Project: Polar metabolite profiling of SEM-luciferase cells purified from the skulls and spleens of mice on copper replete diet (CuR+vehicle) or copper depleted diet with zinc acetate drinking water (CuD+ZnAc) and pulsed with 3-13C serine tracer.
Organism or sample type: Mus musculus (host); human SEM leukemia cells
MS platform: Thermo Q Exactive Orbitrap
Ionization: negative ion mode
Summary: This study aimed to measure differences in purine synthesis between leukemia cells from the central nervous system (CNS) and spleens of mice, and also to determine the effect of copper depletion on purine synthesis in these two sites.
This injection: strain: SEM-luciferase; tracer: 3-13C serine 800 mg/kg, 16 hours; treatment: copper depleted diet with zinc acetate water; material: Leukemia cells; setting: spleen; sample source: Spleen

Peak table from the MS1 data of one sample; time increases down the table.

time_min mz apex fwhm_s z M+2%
5.28 184.023 5.5e5 6 - -
5.28 122.025 4.8e5 24 - -
5.30 256.974 9.3e5 12 - -
5.30 154.982 5.3e5 15 - -
5.32 277.991 1.5e6 14 - -
5.32 91.717 6.7e5 8 - -
5.34 595.994 1.3e6 36 - -
5.34 88.107 6.8e5 28 - -
5.34 126.968 5.1e5 17 - -
5.34 201.997 4.7e5 14 - -
5.38 283.988 1.2e6 12 - -
5.38 625.952 1.2e6 39 - -
5.38 319.004 8.9e5 50 - -
5.38 152.036 4.9e5 28 - -
5.40 289.038 1.8e6 15 - -
5.40 217.021 7.2e5 51 - -
5.40 169.988 5.9e5 10 - -
5.40 135.971 3.6e5 6 - -
5.41 276.017 2.5e6 98 - -
5.41 395.008 1.5e6 32 - -
5.41 263.041 9.3e5 22 - -
5.41 588.992 8.7e5 57 - -
5.41 396.998 6.8e5 29 - -
5.41 223.083 5.6e5 17 - -
5.41 245.016 5.3e5 46 - -
5.41 230.009 5.0e5 14 - -
5.41 152.985 4.5e5 24 - -
5.43 394.917 8.6e5 20 - -
5.43 84.331 3.9e5 35 - -
5.45 425.005 1.1e6 20 - -
5.45 124.988 1.0e6 21 - -
5.45 608.976 1.0e6 22 - -
5.45 348.030 9.1e5 10 - -
5.45 219.015 8.2e5 16 - -
5.45 410.049 8.1e5 28 - -
5.45 281.052 7.8e5 16 - -
5.47 383.048 2.8e6 28 - -
5.47 83.014 2.6e6 22 - -
5.47 71.014 1.9e6 28 - -
5.47 136.041 9.2e5 47 - -
5.47 119.035 7.7e5 14 - -
5.47 389.007 7.2e5 14 - -
5.47 210.983 6.6e5 25 - -
5.47 401.058 5.2e5 23 - -
5.47 187.023 3.4e5 7 - -
5.49 155.001 2.9e6 13 - -
5.49 395.996 1.1e6 21 - -
5.49 112.004 5.9e5 27 - -
5.51 415.010 2.1e6 29 - -
5.51 364.053 2.0e6 14 - -
5.51 584.978 1.7e6 40 - -
5.51 228.994 9.3e5 23 - -
5.51 226.013 5.4e5 21 - -
5.51 146.909 5.1e5 29 - -
5.51 380.003 5.0e5 14 - -
5.51 177.979 4.0e5 14 - -
5.51 378.972 3.8e5 10 - -
5.53 226.997 3.2e6 29 - -
5.53 164.018 4.2e5 16 - -
5.53 427.056 3.9e5 8 - -
5.55 216.015 1.7e6 30 - -
5.55 100.012 7.6e5 20 - -
5.55 393.039 6.1e5 17 - -
5.55 90.028 3.4e5 27 - -
5.57 537.010 1.6e6 31 - -
5.57 208.986 1.1e6 30 - -
5.57 365.038 1.0e6 23 - -
5.57 277.010 9.9e5 45 - -
5.57 72.993 7.2e5 23 - -
5.57 73.030 6.5e5 14 - -
5.57 503.196 6.3e5 23 - -
5.57 129.039 6.2e5 28 - -
5.57 129.057 2.5e5 8 - -
5.59 408.048 1.3e6 30 - -
5.59 116.983 8.5e5 34 - -
5.59 834.906 7.7e5 42 - -
5.59 153.993 7.1e5 7 - -
5.59 118.015 4.8e5 15 - -
5.59 166.015 4.5e5 9 - -
5.59 84.332 4.4e5 32 - -
5.59 269.213 4.0e5 20 - -
5.61 87.885 2.8e6 6 - -
5.61 517.213 8.7e5 27 - -
5.63 605.004 6.5e5 24 - -
5.63 181.012 4.4e5 12 - -
5.63 221.067 3.9e5 19 - -
5.65 585.982 4.6e5 25 - -
5.65 693.130 4.2e5 19 - -
5.65 406.994 4.0e5 13 - -
5.65 176.029 3.0e5 9 - -
5.67 330.048 2.6e6 8 - -
5.67 170.010 7.5e5 129 - -
5.67 257.964 5.1e5 24 - -
5.67 136.994 3.0e5 20 - -
5.67 277.944 3.0e5 10 - -
5.68 110.025 8.3e5 138 - -
5.68 400.033 3.6e5 14 - -
5.70 87.885 2.3e6 22 - -
5.70 198.015 4.3e5 23 - -
5.70 835.908 3.6e5 25 - -
5.70 164.072 3.4e5 14 - -
5.70 203.083 3.1e5 24 - -
5.72 555.023 2.5e6 32 1 -
5.72 306.968 7.3e5 29 - -
5.72 726.997 6.8e5 22 - -
5.74 394.753 8.1e5 21 - -
5.74 815.925 3.8e5 30 - -
5.76 338.959 7.1e5 15 - -
5.76 172.023 3.6e5 6 - -
5.76 148.044 2.4e5 6 - -
5.78 410.961 6.2e5 15 - -
5.78 553.005 3.3e5 15 - -
5.78 305.971 3.3e5 9 - -
5.78 109.041 2.9e5 9 - -
5.78 88.041 2.5e5 7 - -
5.80 345.059 2.8e6 6 - -
5.80 427.941 2.4e6 16 - -
5.80 428.933 1.8e6 13 1 -
5.80 346.043 1.2e6 6 - -
5.80 274.057 1.1e6 7 - -
5.80 174.041 9.4e5 8 - -
5.80 83.025 8.0e5 37 - -
5.80 320.063 6.9e5 6 - -
5.80 822.914 6.1e5 12 - -
5.80 292.032 5.9e5 30 - -
5.80 246.024 4.6e5 15 - -
5.80 780.953 3.8e5 23 - -
5.80 394.909 3.2e5 6 - -
5.80 460.902 2.8e5 10 - -
5.82 292.965 6.3e5 13 - -
5.82 564.068 5.3e5 6 - -
5.82 241.218 1.9e5 9 - -
5.84 318.892 3.0e5 21 - -
5.84 193.024 2.7e5 7 - -
5.84 280.105 2.3e5 6 - -
5.86 337.043 5.3e5 34 - -
5.86 96.009 3.5e5 87 - -
5.86 265.149 2.1e5 7 - -
5.88 122.086 3.1e6 25 - -
5.88 121.030 7.8e5 106 - -
5.88 538.013 3.7e5 14 - -
5.88 136.034 2.3e5 8 - -
5.90 155.976 3.3e5 9 - -
5.90 74.025 1.5e5 8 - -
5.92 201.026 6.6e5 19 - -
5.92 246.043 4.9e5 36 - -
5.92 203.995 3.6e5 31 - -
5.94 495.977 6.1e5 22 - -
5.94 490.954 5.1e5 12 - -
5.94 568.984 4.3e5 8 - -
5.95 363.039 2.0e6 17 - -
5.95 395.184 7.1e5 24 - -
5.95 762.968 4.8e5 10 - -
5.95 378.972 4.0e5 12 - -
5.95 153.993 3.8e5 13 - -
5.95 243.990 3.1e5 10 - -
5.95 152.985 3.1e5 22 - -
5.95 88.107 3.1e5 8 - -
5.97 153.992 6.4e5 25 - -
5.97 203.037 6.2e5 10 - -
5.97 140.987 4.4e5 13 - -
5.97 212.984 3.4e5 20 - -
5.97 435.957 3.1e5 23 - -
5.97 121.082 2.7e5 9 - -
5.99 120.070 1.9e6 24 - -
5.99 274.026 9.1e5 12 - -
5.99 774.967 8.4e5 7 - -
5.99 520.963 8.0e5 13 - -
5.99 300.018 6.5e5 49 - -
5.99 124.994 5.8e5 21 - -
5.99 335.063 5.6e5 17 - -
5.99 247.027 5.2e5 10 - -
5.99 293.033 5.0e5 12 - -
5.99 142.051 3.7e5 8 - -
6.01 155.000 2.3e6 36 - -
6.01 127.004 2.2e6 20 - -
6.01 207.051 2.1e6 61 - -
6.01 159.011 1.2e6 12 - -
6.01 523.076 9.0e5 9 - -
6.01 151.981 8.3e5 12 - -
6.01 294.994 6.4e5 24 - -
6.01 406.994 5.8e5 8 - -
6.01 377.055 4.7e5 12 - -
6.01 719.039 4.7e5 14 - -
6.01 593.983 4.3e5 10 - -
6.01 175.014 4.1e5 15 - -
6.01 301.021 2.4e5 7 - -
6.03 760.970 2.4e6 75 1 -
6.03 373.023 1.2e6 18 - -
6.03 447.060 7.1e5 13 - -
6.03 589.995 3.4e5 8 - -
6.05 390.038 3.2e6 15 - -
6.05 316.740 6.8e5 9 - -
6.05 782.951 5.3e5 13 - -
6.05 425.990 4.8e5 9 - -
6.05 315.036 4.2e5 21 - -
6.05 699.012 3.9e5 12 - -
6.05 215.838 3.7e5 17 - -
6.05 201.114 3.2e5 18 - -
6.05 331.072 3.1e5 9 - -
